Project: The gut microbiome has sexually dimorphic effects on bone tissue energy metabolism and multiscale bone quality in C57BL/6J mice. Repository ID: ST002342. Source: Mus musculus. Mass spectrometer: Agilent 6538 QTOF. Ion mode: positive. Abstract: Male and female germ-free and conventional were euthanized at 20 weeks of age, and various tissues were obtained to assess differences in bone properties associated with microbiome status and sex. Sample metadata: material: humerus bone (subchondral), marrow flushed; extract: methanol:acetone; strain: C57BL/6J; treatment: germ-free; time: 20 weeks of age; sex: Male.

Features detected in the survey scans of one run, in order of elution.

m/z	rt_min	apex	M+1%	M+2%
243.936	19.69	1.2e3	-	-
110.056	19.71	1.5e3	-	-
111.965	19.71	1.4e3	-	-
111.940	19.74	2.8e3	-	-
110.974	19.74	2.1e3	-	-
231.905	19.74	2.0e3	-	-
294.896	19.74	1.7e3	-	-
156.957	19.74	1.4e3	-	-
112.987	19.74	1.3e3	-	-
208.906	19.76	1.5e3	-	-
425.210	19.76	1.4e3	-	-
109.099	19.76	1.4e3	-	-
293.202	19.76	1.1e3	-	-
153.000	19.80	1.2e3	-	-
301.134	19.83	2.1e3	-	-
134.988	19.83	2.0e3	-	-
193.928	19.85	3.9e3	-	-
114.951	19.87	3.4e3	-	-
191.938	19.87	2.4e3	-	-
111.943	19.87	1.9e3	-	-
177.000	19.87	1.2e3	-	-
266.954	19.87	1.2e3	-	-
158.959	19.89	2.0e3	-	-
102.127	19.89	1.7e3	-	-
193.972	19.89	1.7e3	-	-
270.912	19.89	1.6e3	-	-
125.960	19.89	1.2e3	-	-
114.985	19.89	1.1e3	-	-
236.851	19.89	1.0e3	-	-
102.937	19.92	3.8e3	-	-
102.951	19.92	2.4e3	-	-
297.164	19.92	1.2e3	-	-
121.968	19.94	1.5e3	-	-
149.905	19.94	1.5e3	-	-
108.957	19.96	3.7e3	-	-
239.234	19.96	1.4e3	-	-
172.861	19.96	1.1e3	-	-
150.933	19.99	1.9e3	-	-
114.088	19.99	1.4e3	-	-
143.995	19.99	1.2e3	-	-
231.905	20.01	1.7e3	-	-
110.970	20.01	1.6e3	-	-
198.909	20.01	1.2e3	-	-
250.174	20.01	1.1e3	-	-
152.901	20.03	3.8e3	-	-
156.957	20.05	1.4e3	-	-
114.955	20.08	4.3e3	-	-
195.909	20.08	3.0e3	-	-
126.965	20.08	1.9e3	-	-
248.893	20.08	1.6e3	-	-
138.961	20.08	1.5e3	-	-
126.997	20.10	1.8e3	-	-
153.000	20.10	1.0e3	-	-
294.896	20.12	1.7e3	-	-
191.938	20.14	2.3e3	-	-
140.915	20.14	1.1e3	-	-
148.906	20.17	1.7e3	-	-
295.188	20.17	1.1e3	-	-
277.210	20.17	1.1e3	-	-
166.954	20.17	1.0e3	-	-
133.008	20.17	9.9e2	-	-
193.991	20.19	2.1e3	-	-
113.939	20.19	1.2e3	-	-
123.077	20.21	1.4e3	-	-
172.861	20.21	1.3e3	-	-
236.851	20.26	1.4e3	-	-
143.995	20.26	1.4e3	-	-
112.987	20.26	1.3e3	-	-
150.912	20.28	2.1e3	-	-
245.095	20.28	1.5e3	-	-
100.074	20.28	1.4e3	-	-
161.977	20.30	1.5e3	-	-
178.903	20.30	1.4e3	-	-
111.965	20.33	1.5e3	-	-
1521.955	20.33	1.3e3	-	-
285.271	20.35	2.9e3	-	-
226.901	20.35	2.1e3	-	-
183.971	20.35	1.1e3	-	-
240.953	20.37	2.2e3	-	-
110.974	20.37	1.7e3	-	-
132.099	20.37	1.4e3	-	-
208.906	20.37	1.2e3	-	-
158.976	20.39	2.9e3	-	-
162.899	20.39	1.3e3	-	-
120.964	20.42	6.3e3	-	-
121.968	20.42	1.3e3	-	-
133.004	20.42	1.3e3	-	-
269.129	20.42	1.1e3	-	-
100.988	20.42	1.0e3	-	-
100.939	20.44	4.1e3	-	-
138.097	20.44	2.0e3	-	-
120.949	20.46	1.8e3	-	-
110.056	20.46	1.6e3	-	-
142.945	20.49	1.7e3	-	-
215.119	20.49	1.4e3	-	-
125.960	20.51	1.1e3	-	-
124.036	20.51	1.1e3	-	-
266.954	20.55	1.2e3	-	-
145.925	20.55	1.1e3	-	-
190.927	20.55	9.1e2	-	-
